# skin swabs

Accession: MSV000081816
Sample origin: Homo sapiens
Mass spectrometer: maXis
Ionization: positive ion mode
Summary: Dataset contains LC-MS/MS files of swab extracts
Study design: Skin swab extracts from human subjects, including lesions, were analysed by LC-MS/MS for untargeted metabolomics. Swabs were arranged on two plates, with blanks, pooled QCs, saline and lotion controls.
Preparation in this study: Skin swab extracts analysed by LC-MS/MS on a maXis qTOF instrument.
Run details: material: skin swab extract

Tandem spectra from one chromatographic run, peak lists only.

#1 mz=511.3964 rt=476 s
mass | relative abundance
261.217 | 100
319.261 | 59
511.403 | 51
320.261 | 40
127.145 | 29
262.222 | 28
301.248 | 26
117.086 | 22
125.129 | 15
177.128 | 15
133.075 | 15
509.343 | 13
103.073 | 13
175.132 | 13
133.054 | 12
136.083 | 12
131.106 | 12
231.970 | 11
175.087 | 11
509.830 | 11
237.956 | 11
219.154 | 10
377.293 | 10
154.096 | 9
185.186 | 9
251.177 | 9
307.202 | 9
197.229 | 9
262.281 | 9
354.310 | 9
194.120 | 8
316.340 | 8
509.477 | 8
101.131 | 8
193.142 | 8
219.205 | 8

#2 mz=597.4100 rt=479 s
mass | relative abundance
597.410 | 100
595.386 | 28
129.089 | 13
140.071 | 10
307.215 | 10
134.088 | 10
161.042 | 9
273.340 | 9
367.755 | 9
203.126 | 9
453.308 | 9
468.777 | 8
464.296 | 8
293.218 | 8
540.843 | 8
391.213 | 7
508.883 | 7
99.118 | 7
475.282 | 7
205.141 | 7
392.815 | 6
432.329 | 6
515.331 | 6
447.286 | 6
513.400 | 6
564.769 | 6
579.372 | 6
482.368 | 6
299.188 | 6
329.189 | 6
527.378 | 5
187.201 | 5
243.261 | 5
427.284 | 5
547.340 | 5

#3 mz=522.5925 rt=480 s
mass | relative abundance
522.596 | 100
481.366 | 20
147.102 | 12
115.075 | 9
118.092 | 9
507.511 | 7
271.316 | 7
99.080 | 6
314.214 | 6
237.170 | 6
387.235 | 6
157.117 | 6
127.069 | 5
431.213 | 5
219.159 | 5
233.174 | 5
297.335 | 4
117.088 | 4
432.776 | 4
465.385 | 4
175.130 | 4
460.380 | 4
506.449 | 4
520.391 | 4
507.427 | 3
215.158 | 3
447.423 | 3
504.221 | 3
424.317 | 3
508.455 | 3
298.350 | 3
482.369 | 3
485.408 | 2

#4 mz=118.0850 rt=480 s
mass | relative abundance
118.083 | 100
118.208 | 11
118.461 | 7
118.357 | 5

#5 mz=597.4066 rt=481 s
mass | relative abundance
597.409 | 100
213.109 | 19
357.324 | 18
194.149 | 17
279.194 | 16
366.810 | 16
575.425 | 16
90.063 | 15
423.299 | 14
243.166 | 14
595.874 | 14
230.218 | 14
314.845 | 14
289.881 | 13
562.836 | 13
580.705 | 12
384.819 | 12
82.943 | 11
227.218 | 11
236.156 | 11
203.122 | 10
145.119 | 10
369.236 | 10
260.047 | 10
481.349 | 9
594.918 | 9
303.220 | 9
175.909 | 9
457.315 | 9
286.076 | 8
268.077 | 8
244.017 | 8
431.265 | 8
379.263 | 8
595.382 | 8
516.381 | 7

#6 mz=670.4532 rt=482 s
mass | relative abundance
670.450 | 100
117.093 | 8
568.381 | 8
246.172 | 7
162.903 | 7
667.491 | 7
133.079 | 7
171.173 | 6
355.310 | 6
347.225 | 6
225.136 | 6
503.814 | 6
505.338 | 6
198.859 | 6
358.739 | 6
273.240 | 6
668.552 | 6
273.159 | 5
453.318 | 5
462.254 | 5
191.113 | 5
302.207 | 5
177.109 | 5
359.831 | 5
205.139 | 4
300.803 | 4
359.252 | 4
484.379 | 4
258.149 | 4
223.158 | 4
355.062 | 4
524.185 | 4
642.416 | 4
287.257 | 4
635.398 | 4
184.891 | 4

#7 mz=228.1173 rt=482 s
mass | relative abundance
228.118 | 100
163.963 | 14
182.957 | 13
186.987 | 9
116.970 | 4
210.817 | 3

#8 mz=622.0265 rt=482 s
mass | relative abundance
622.030 | 100
619.422 | 31
619.912 | 20
175.135 | 10
620.420 | 9
161.120 | 9
103.073 | 8
317.171 | 8
446.723 | 8
618.919 | 8
87.077 | 8
431.256 | 8
206.147 | 8
403.291 | 8
247.189 | 7
267.935 | 7
230.130 | 7
331.952 | 7
393.969 | 7
455.982 | 7
162.905 | 6
171.165 | 6
227.925 | 6
540.020 | 6
349.965 | 6
361.297 | 6
252.807 | 5
559.012 | 5
373.353 | 5
288.197 | 5
212.889 | 5
362.763 | 5
475.988 | 5
481.321 | 5
217.039 | 4
619.095 | 4

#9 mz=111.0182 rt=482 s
mass | relative abundance
88.000 | 100
90.977 | 25

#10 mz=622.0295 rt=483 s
mass | relative abundance
622.032 | 100
619.419 | 67
619.924 | 59
620.443 | 27
540.042 | 19
329.245 | 19
225.927 | 16
619.002 | 16
191.139 | 14
297.789 | 14
251.925 | 13
281.189 | 13
393.302 | 13
533.324 | 12
227.916 | 12
561.842 | 12
611.362 | 11
581.468 | 11
461.386 | 11
230.920 | 11
619.634 | 10
353.957 | 10
373.965 | 10
417.860 | 10
477.993 | 10
605.336 | 10
248.910 | 9
395.956 | 9
456.988 | 8
619.305 | 8
494.328 | 6
451.237 | 5
580.017 | 3

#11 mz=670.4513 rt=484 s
mass | relative abundance
670.455 | 100
668.488 | 25
205.151 | 20
202.117 | 14
615.399 | 14
229.216 | 12
289.183 | 12
393.303 | 12
185.190 | 11
337.388 | 11
666.710 | 11
645.575 | 11
243.220 | 10
407.289 | 10
516.086 | 10
244.241 | 10
148.099 | 10
197.117 | 10
275.188 | 10
240.950 | 9
394.303 | 9
623.019 | 9
513.376 | 9
137.011 | 9
668.634 | 8
213.103 | 8
355.206 | 8
625.163 | 8
117.089 | 8
341.010 | 8
511.322 | 8
203.164 | 7
250.966 | 7
636.409 | 7
390.262 | 7
258.141 | 7

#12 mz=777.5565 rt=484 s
mass | relative abundance
777.563 | 100
693.985 | 13
670.296 | 12
736.027 | 12
228.118 | 11
115.111 | 11
292.207 | 10
722.760 | 9
723.001 | 9
400.745 | 9
622.410 | 9
658.610 | 8
257.134 | 8
325.035 | 8
670.949 | 8
283.257 | 8
394.916 | 8
473.342 | 8
575.381 | 8
343.975 | 7
694.986 | 7
347.121 | 6
548.563 | 6
585.403 | 6
774.571 | 6
600.414 | 6
686.950 | 6
509.162 | 5
561.439 | 5
364.975 | 5
746.819 | 5
691.598 | 5
472.962 | 5
244.233 | 5
695.260 | 4
348.108 | 4

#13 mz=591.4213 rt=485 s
mass | relative abundance
591.420 | 100
588.452 | 11
589.453 | 8
411.760 | 5
427.306 | 5
101.056 | 5
563.344 | 5
99.116 | 4
403.137 | 4
267.087 | 4
90.062 | 4
258.150 | 3
509.085 | 3
103.075 | 3
525.371 | 3
315.800 | 3
125.130 | 3
204.151 | 3
459.297 | 3
287.192 | 3
213.106 | 2
371.270 | 2
357.213 | 2
288.045 | 2
258.121 | 2
315.202 | 2
445.417 | 2
522.086 | 2
242.832 | 2
353.281 | 2
581.355 | 2
481.260 | 2
519.342 | 2
493.202 | 2
574.174 | 1

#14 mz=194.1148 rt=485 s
mass | relative abundance
194.118 | 100
126.065 | 18
167.090 | 17
135.043 | 10
154.930 | 8
157.003 | 5

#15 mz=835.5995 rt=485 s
mass | relative abundance
101.090 | 100
422.790 | 94
159.135 | 91
158.078 | 77
103.072 | 73
754.045 | 67
333.900 | 65
717.070 | 65
828.900 | 61
271.890 | 58
775.386 | 58
745.841 | 56
407.212 | 54
680.469 | 53
393.202 | 49
781.524 | 48
778.246 | 47
387.253 | 46
563.387 | 44
631.759 | 41
827.567 | 38
401.746 | 37
674.846 | 36
573.774 | 32
167.047 | 29
795.081 | 28
833.537 | 18
754.677 | 16
799.382 | 10

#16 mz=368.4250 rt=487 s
mass | relative abundance
368.422 | 100
268.264 | 11
228.125 | 11
349.344 | 11
162.904 | 11
227.132 | 11
328.906 | 9
82.946 | 9
277.939 | 7
310.820 | 6
292.171 | 4

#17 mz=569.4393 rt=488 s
mass | relative abundance
261.220 | 100
319.262 | 56
320.262 | 32
193.127 | 32
569.435 | 25
262.218 | 21
127.144 | 21
117.093 | 19
206.119 | 16
377.349 | 14
378.324 | 11
566.601 | 11
282.269 | 11
219.182 | 11
342.756 | 9
191.141 | 9
317.662 | 9
403.223 | 9
566.704 | 8
363.305 | 8
341.088 | 8
175.109 | 7
224.885 | 7
177.124 | 7
567.253 | 7
427.204 | 7
102.097 | 7
285.276 | 7
567.877 | 6
312.203 | 6
406.238 | 5
567.387 | 5
251.163 | 5
564.253 | 5
567.517 | 4
515.779 | 4

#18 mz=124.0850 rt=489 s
mass | relative abundance
124.086 | 100
106.062 | 5

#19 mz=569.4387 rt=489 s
mass | relative abundance
261.219 | 100
569.434 | 54
319.263 | 40
233.170 | 11
176.137 | 10
117.085 | 10
235.149 | 9
115.075 | 9
262.222 | 9
193.121 | 8
175.133 | 7
251.179 | 6
320.232 | 6
309.204 | 6
259.089 | 6
101.090 | 5
299.129 | 5
161.113 | 5
206.133 | 5
159.139 | 5
566.708 | 5
101.061 | 5
435.339 | 5
149.102 | 5
177.133 | 5
191.139 | 5
436.354 | 4
145.085 | 4
311.326 | 4
321.255 | 4
512.396 | 4
257.243 | 4
288.976 | 4
479.858 | 4
300.802 | 4
325.271 | 4

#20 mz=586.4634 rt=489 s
mass | relative abundance
261.221 | 100
586.471 | 54
263.229 | 37
262.230 | 36
569.435 | 36
569.496 | 29
315.287 | 26
333.864 | 26
101.094 | 25
176.112 | 23
99.080 | 22
521.787 | 21
271.189 | 20
461.272 | 20
319.309 | 20
353.959 | 19
98.974 | 19
584.429 | 18
525.398 | 18
291.212 | 17
309.210 | 17
463.243 | 17
523.266 | 16
232.111 | 16
288.150 | 16
418.986 | 15
553.376 | 15
555.960 | 15
584.383 | 15
272.269 | 14
319.257 | 14
343.319 | 14
502.335 | 13
531.717 | 13
544.367 | 13
575.400 | 13

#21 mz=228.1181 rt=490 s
mass | relative abundance
228.119 | 100
165.026 | 17
200.977 | 12
212.164 | 9
159.949 | 5

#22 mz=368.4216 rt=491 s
mass | relative abundance
368.427 | 100
228.114 | 33
82.942 | 19
329.875 | 19
341.048 | 15
366.372 | 15
327.141 | 8

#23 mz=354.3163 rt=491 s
mass | relative abundance
354.316 | 100
331.299 | 92
313.289 | 22
332.305 | 20
329.292 | 12
117.073 | 9
164.870 | 9
295.282 | 9
114.080 | 7
97.044 | 7
77.001 | 7
147.078 | 7
99.052 | 6
267.256 | 5
110.874 | 5
118.959 | 5
314.290 | 5
131.086 | 5
113.072 | 5
313.336 | 5
109.100 | 4
129.072 | 4
147.117 | 4
215.172 | 4
77.019 | 4
102.034 | 4
145.103 | 4
253.288 | 4
336.303 | 4
349.316 | 3
315.318 | 3
331.171 | 3
332.904 | 2
130.078 | 2

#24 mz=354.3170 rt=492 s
mass | relative abundance
354.315 | 100
331.301 | 84
313.289 | 11
332.301 | 9
349.303 | 7
295.279 | 6
336.302 | 5
99.064 | 4
251.274 | 4
102.042 | 4
111.056 | 4
314.289 | 4
201.165 | 4
88.019 | 3
114.077 | 3
75.048 | 3
115.057 | 3
139.144 | 3
339.173 | 3
109.846 | 3
167.182 | 3
129.074 | 2
329.288 | 2
121.067 | 2
330.749 | 2
318.182 | 2
147.079 | 2
186.884 | 2
226.947 | 2
127.092 | 2
141.106 | 2
228.116 | 2
165.162 | 2
145.099 | 2
330.386 | 2
257.227 | 2

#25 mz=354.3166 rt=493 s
mass | relative abundance
354.316 | 100
331.301 | 64
313.289 | 20
332.305 | 15
333.300 | 9
295.284 | 7
314.294 | 7
129.072 | 6
131.085 | 5
111.062 | 4
331.349 | 4
115.061 | 4
147.077 | 3
127.098 | 3
101.044 | 3
271.235 | 2
308.255 | 2
97.043 | 2
331.408 | 2
111.117 | 2
126.086 | 2
113.073 | 2
289.031 | 2
130.076 | 2
99.060 | 2
335.289 | 2
97.098 | 2
227.160 | 2
135.068 | 2
177.124 | 2
243.206 | 2
75.028 | 2
117.067 | 2
89.040 | 2
296.282 | 2
113.088 | 2

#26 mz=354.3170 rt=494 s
mass | relative abundance
354.316 | 100
331.300 | 57
313.291 | 21
332.305 | 13
295.281 | 10
113.074 | 7
131.087 | 7
349.310 | 5
333.306 | 4
99.061 | 3
314.290 | 3
153.099 | 3
265.233 | 3
109.098 | 3
78.005 | 3
100.058 | 3
101.041 | 3
151.145 | 3
249.254 | 3
127.095 | 3
320.215 | 3
330.796 | 3
77.002 | 3
147.078 | 3
80.945 | 2
313.335 | 2
222.880 | 2
289.944 | 2
352.368 | 2
86.105 | 2
149.111 | 2
317.205 | 2
293.260 | 2
168.921 | 2
270.222 | 2
352.304 | 2

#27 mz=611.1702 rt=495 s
mass | relative abundance
371.101 | 100
355.067 | 78
372.096 | 43
223.058 | 39
356.073 | 27
373.102 | 27
431.081 | 24
445.121 | 23
283.266 | 23
268.005 | 18
266.999 | 18
195.142 | 17
564.129 | 17
595.403 | 17
345.738 | 16
452.321 | 16
286.209 | 14
103.074 | 14
130.089 | 14
229.218 | 14
409.278 | 14
429.074 | 14
299.307 | 14
381.766 | 14
454.328 | 14
270.970 | 13
225.041 | 13
140.987 | 13
299.062 | 13
116.947 | 12
344.981 | 12
253.961 | 12
430.096 | 12
609.411 | 11
308.028 | 11
226.047 | 11

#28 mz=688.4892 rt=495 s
mass | relative abundance
117.089 | 100
685.469 | 96
157.102 | 95
686.945 | 90
680.528 | 62
444.851 | 60
682.645 | 60
275.177 | 57
391.353 | 57
274.248 | 56
604.538 | 56
686.494 | 56
561.352 | 55
99.081 | 54
242.833 | 53
686.900 | 53
230.929 | 51
147.099 | 51
257.243 | 51
176.129 | 50
236.969 | 50
299.057 | 50
619.389 | 49
273.241 | 48
447.295 | 47
175.132 | 46
679.441 | 46
568.392 | 44
365.803 | 43
638.367 | 43
247.206 | 43
513.385 | 43
347.119 | 42
505.319 | 42
559.354 | 42
246.841 | 41

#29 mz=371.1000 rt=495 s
mass | relative abundance
369.430 | 100
356.070 | 40
312.291 | 38
355.061 | 32
368.422 | 30
167.133 | 30
187.108 | 24
234.000 | 23
319.222 | 22
240.118 | 19
231.105 | 14
278.845 | 5

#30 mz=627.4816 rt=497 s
mass | relative abundance
319.262 | 100
261.219 | 88
372.101 | 43
262.220 | 32
624.422 | 32
193.120 | 31
602.311 | 30
624.754 | 30
281.047 | 30
320.263 | 25
371.106 | 24
117.092 | 23
151.096 | 22
168.066 | 21
173.133 | 21
625.077 | 20
301.245 | 20
524.655 | 20
144.112 | 19
355.072 | 18
174.846 | 18
191.153 | 18
625.408 | 18
137.007 | 17
300.057 | 17
349.255 | 17
461.677 | 17
565.832 | 17
356.066 | 16
167.053 | 15
109.096 | 15
223.070 | 14
291.218 | 14
128.152 | 14
546.062 | 14
175.105 | 13

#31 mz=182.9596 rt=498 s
mass | relative abundance
155.971 | 100
141.933 | 50
138.967 | 39
156.983 | 39
161.968 | 34
140.079 | 32
143.958 | 27
157.980 | 26
137.960 | 25
142.000 | 23
164.976 | 22
156.136 | 21
148.053 | 21
159.943 | 20
100.075 | 19
158.969 | 19
177.951 | 18
148.959 | 17
113.937 | 16
141.084 | 15
127.073 | 15
136.973 | 13
155.076 | 13
154.966 | 12
178.982 | 9
160.949 | 9
157.139 | 4

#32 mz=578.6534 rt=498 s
mass | relative abundance
578.653 | 100
375.336 | 12
117.089 | 12
575.392 | 12
514.388 | 12
282.301 | 11
375.230 | 10
90.972 | 9
233.173 | 9
267.184 | 9
139.066 | 9
575.357 | 8
576.412 | 8
299.344 | 7
305.218 | 7
348.044 | 7
539.412 | 7
575.896 | 7
282.276 | 7
571.905 | 7
464.081 | 6
344.200 | 6
361.159 | 6
576.646 | 6
229.217 | 6
504.900 | 6
539.372 | 6
324.367 | 5
326.372 | 5
577.088 | 5
232.961 | 5
410.165 | 5
228.112 | 4
285.280 | 4
370.918 | 4
496.429 | 4

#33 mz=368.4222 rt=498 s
mass | relative abundance
368.426 | 100
312.068 | 16
158.961 | 13
171.116 | 9
349.340 | 9
217.892 | 9
341.063 | 6
228.068 | 4

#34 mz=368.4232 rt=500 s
mass | relative abundance
368.421 | 100
199.988 | 25
228.120 | 21
355.076 | 19
366.372 | 18
346.944 | 15
332.769 | 13
198.859 | 12
230.120 | 5

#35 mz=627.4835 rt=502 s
mass | relative abundance
261.220 | 100
319.261 | 46
262.220 | 27
627.480 | 17
127.147 | 12
233.176 | 10
320.263 | 10
177.129 | 7
193.123 | 7
309.203 | 7
435.340 | 7
303.267 | 7
133.085 | 6
459.675 | 6
301.251 | 6
191.142 | 6
495.402 | 6
321.276 | 6
151.072 | 5
371.101 | 5
427.748 | 5
377.312 | 5
423.084 | 5
161.120 | 5
625.599 | 5
189.125 | 5
291.236 | 5
372.099 | 5
494.382 | 5
175.143 | 5
347.252 | 5
127.164 | 4
395.309 | 4
173.122 | 4
194.118 | 4
377.279 | 4

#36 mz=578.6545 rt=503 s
mass | relative abundance
578.658 | 100
576.395 | 14
175.127 | 11
559.751 | 10
539.404 | 8
575.899 | 8
466.371 | 7
557.810 | 7
230.114 | 7
283.281 | 7
537.017 | 6
501.914 | 6
367.031 | 6
499.899 | 6
575.397 | 6
255.170 | 5
511.810 | 5
454.552 | 5
516.113 | 5
520.909 | 5
291.218 | 5
428.717 | 4
490.426 | 4
301.919 | 4
489.657 | 4
538.936 | 4
517.627 | 4
540.414 | 4
309.224 | 4
529.375 | 3
463.203 | 3
228.124 | 3
577.033 | 3
219.171 | 2

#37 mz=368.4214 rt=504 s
mass | relative abundance
368.419 | 100
309.026 | 18
80.947 | 16
129.058 | 11
259.868 | 11
202.041 | 10
324.360 | 10
235.067 | 9
198.860 | 9
268.982 | 8
248.022 | 8
184.884 | 7

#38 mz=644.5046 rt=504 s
mass | relative abundance
262.234 | 100
261.214 | 88
251.193 | 85
233.170 | 82
629.495 | 74
507.275 | 73
635.471 | 73
177.107 | 61
131.099 | 57
377.287 | 56
628.518 | 56
280.957 | 54
193.122 | 52
607.858 | 51
505.333 | 50
183.211 | 50
576.412 | 50
627.492 | 50
523.952 | 48
583.402 | 45
642.412 | 44
583.360 | 43
598.313 | 42
642.484 | 42
359.285 | 40
406.206 | 40
641.634 | 38
391.225 | 34
283.803 | 32
440.868 | 25
595.791 | 22

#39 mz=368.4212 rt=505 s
mass | relative abundance
368.421 | 100
228.118 | 35
98.982 | 21
125.091 | 17
232.862 | 16
355.073 | 15
297.164 | 10
129.051 | 6
82.942 | 5
113.067 | 4

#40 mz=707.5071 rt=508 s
mass | relative abundance
707.502 | 100
175.134 | 5
705.497 | 4
429.285 | 3
99.078 | 3
228.125 | 3
587.558 | 3
703.541 | 3
701.942 | 3
500.915 | 2
488.319 | 2
630.762 | 2
349.273 | 2
177.108 | 2
290.212 | 2
704.535 | 2
705.450 | 2
271.168 | 2
125.130 | 2
666.974 | 2
243.226 | 2
422.229 | 2
560.216 | 2
243.158 | 2
448.297 | 2
371.813 | 2
187.065 | 2
192.114 | 2
363.109 | 2
597.599 | 2
101.094 | 1
659.767 | 1
374.097 | 1
529.170 | 1
704.789 | 1
705.580 | 1
